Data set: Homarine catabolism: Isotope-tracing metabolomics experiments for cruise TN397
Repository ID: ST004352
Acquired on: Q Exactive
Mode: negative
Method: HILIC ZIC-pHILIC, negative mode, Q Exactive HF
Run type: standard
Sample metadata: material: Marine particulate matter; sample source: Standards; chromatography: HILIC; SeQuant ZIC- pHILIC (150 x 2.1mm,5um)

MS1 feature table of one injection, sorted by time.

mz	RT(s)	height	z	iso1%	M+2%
107.049	548	4.4e4	-	-	-
112.039	548	4.0e4	-	-	-
96.976	549	2.9e5	-	-	-
120.019	549	5.9e4	-	-	-
203.094	549	4.8e4	-	-	-
135.030	550	5.8e4	-	-	-
140.071	550	5.6e4	-	-	-
146.072	552	4.5e5	-	-	-
130.040	552	4.2e5	-	-	-
134.035	552	3.7e5	-	-	-
122.035	552	3.0e5	-	-	-
135.067	552	2.2e5	-	-	-
172.062	552	1.9e5	-	-	-
61.998	552	1.6e5	-	-	-
185.083	552	1.0e5	-	-	-
174.067	552	9.9e4	-	-	-
142.040	552	7.2e4	-	-	-
204.089	552	7.2e4	-	-	-
122.071	552	6.2e4	-	-	-
96.959	552	6.1e4	-	-	-
283.637	552	4.8e4	-	-	-
61.002	554	2.6e5	-	-	-
112.014	554	5.4e4	-	-	-
114.935	554	5.2e4	-	-	-
116.034	555	5.5e4	-	-	-
170.996	556	1.3e5	-	-	-
61.010	556	4.4e4	-	-	-
214.080	557	9.1e4	-	-	-
235.954	557	7.9e4	-	-	-
117.045	557	5.4e4	-	-	-
157.012	557	5.0e4	-	-	-
93.000	558	4.3e4	-	-	-
74.993	559	4.8e5	-	-	-
151.039	559	5.3e4	-	-	-
110.024	560	5.6e4	-	-	-
140.965	560	5.1e4	-	-	-
154.947	561	3.1e5	-	-	-
173.957	561	1.2e5	-	-	-
174.954	561	7.4e4	-	-	-
207.089	562	4.7e4	-	-	-
